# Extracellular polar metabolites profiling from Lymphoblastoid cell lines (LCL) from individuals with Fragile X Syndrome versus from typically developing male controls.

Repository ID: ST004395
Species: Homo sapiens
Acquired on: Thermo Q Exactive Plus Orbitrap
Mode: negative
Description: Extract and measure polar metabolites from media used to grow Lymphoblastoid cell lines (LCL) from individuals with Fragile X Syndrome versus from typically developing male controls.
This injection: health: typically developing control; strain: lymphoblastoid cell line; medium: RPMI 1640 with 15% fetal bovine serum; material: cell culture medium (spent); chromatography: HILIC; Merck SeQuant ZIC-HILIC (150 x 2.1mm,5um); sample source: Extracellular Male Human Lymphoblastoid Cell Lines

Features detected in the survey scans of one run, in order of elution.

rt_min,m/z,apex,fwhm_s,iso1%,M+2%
10.52,139.039,9.3e4,13,-,-
10.52,158.943,9.1e4,28,-,-
10.52,273.883,7.1e4,29,-,-
10.52,176.941,5.0e4,25,-,-
10.53,272.883,3.3e5,32,-,-
10.55,195.905,3.6e5,39,-,-
10.55,166.061,8.5e4,35,-,-
10.55,217.853,6.5e4,42,-,-
10.55,98.035,4.7e4,10,-,-
10.57,98.023,3.7e5,70,-,-
10.57,302.147,5.2e4,11,-,-
10.60,90.932,1.8e5,132,-,-
10.60,187.024,8.4e4,12,-,-
10.60,162.030,5.5e4,28,-,-
10.60,224.915,4.9e4,26,-,-
10.60,146.965,4.7e4,20,-,-
10.62,161.913,1.1e5,35,-,-
10.62,260.892,6.1e4,31,-,-
10.65,171.910,4.6e4,12,-,-
10.67,205.035,1.6e5,15,-,-
10.67,201.135,9.7e4,17,-,-
10.69,88.987,3.6e5,15,-,-
10.69,225.089,1.1e5,3,-,-
10.69,155.035,8.1e4,6,-,-
10.69,204.088,7.2e4,28,-,-
10.69,230.104,6.9e4,3,-,-
10.69,336.878,6.2e4,7,-,-
10.69,107.036,6.2e4,12,-,-
10.69,176.082,6.2e4,28,-,-
10.69,172.051,5.2e4,6,-,-
10.69,177.041,5.2e4,32,-,-
10.69,232.084,4.7e4,6,-,-
10.69,149.035,4.6e4,6,-,-
10.72,117.927,4.0e5,54,8,-
10.72,296.820,2.3e5,6,17,3
10.72,216.918,2.1e5,9,-,-
10.72,194.936,1.6e5,9,-,-
10.72,336.868,9.1e4,7,-,-
10.72,240.870,5.5e4,19,-,-
10.74,287.008,7.2e4,11,6,-
10.74,158.933,5.6e4,10,-,-
10.77,79.956,1.3e5,6,-,-
10.77,250.837,1.0e5,12,-,-
10.77,115.919,7.9e4,31,-,-
10.79,268.997,3.7e5,15,8,5
10.79,96.955,2.1e5,6,-,-
10.79,194.890,1.3e5,19,-,-
10.79,94.003,1.1e5,6,-,-
10.79,214.073,8.0e4,7,-,-
10.79,180.882,5.5e4,16,-,-
10.79,190.061,5.3e4,6,-,-
10.82,179.882,4.3e5,16,-,-
10.82,197.885,3.0e5,19,-,-
10.82,121.028,2.7e5,126,-,-
10.82,257.845,1.8e5,15,-,-
10.82,194.935,1.4e5,6,-,-
10.82,143.914,1.2e5,52,-,-
10.82,97.963,9.7e4,13,-,-
10.82,131.070,6.6e4,25,-,-
10.82,251.867,5.4e4,8,-,-
10.82,336.859,3.3e5,18,-,-
10.82,456.808,1.3e5,18,-,-
10.84,218.905,1.4e5,20,-,-
10.84,198.880,1.1e5,17,-,-
10.84,218.976,6.9e4,15,-,-
10.84,314.877,6.4e4,17,-,-
10.84,350.810,4.8e4,16,-,-
10.84,349.812,4.7e4,16,-,-
10.86,118.941,4.5e5,17,-,-
10.86,276.842,3.2e5,15,13,14
10.86,261.835,3.0e5,14,-,-
10.86,79.956,2.4e5,7,-,-
10.89,260.839,4.3e5,15,-,-
10.89,98.963,4.2e5,15,-,-
10.89,176.916,2.1e5,15,-,-
10.89,195.926,1.9e5,15,-,-
10.89,132.899,1.1e5,22,-,-
10.91,97.958,4.3e5,15,-,-
10.91,135.894,1.9e5,26,-,-
10.91,170.889,5.9e4,19,-,-
10.94,174.936,3.0e5,19,-,-
10.94,314.864,1.3e5,16,18,-
10.94,137.023,8.0e4,22,-,-
10.94,348.814,7.9e4,16,-,-
10.94,136.939,7.7e4,19,-,-
10.94,137.891,7.3e4,23,-,-
10.94,434.813,6.7e4,15,-,-
10.94,232.883,5.3e4,19,-,-
10.94,261.844,5.1e4,13,-,-
10.94,236.883,4.8e4,13,-,-
10.96,105.045,4.2e5,60,-,-
10.96,92.024,4.1e5,58,-,-
10.96,159.067,4.1e5,29,-,-
10.96,175.062,3.6e5,6,-,-
10.96,186.078,3.5e5,6,-,-
10.96,150.066,3.3e5,12,-,-
10.96,147.067,3.2e5,29,-,-
10.96,189.077,3.0e5,23,-,-
10.96,93.008,2.9e5,6,-,-
10.96,162.066,2.8e5,6,-,-
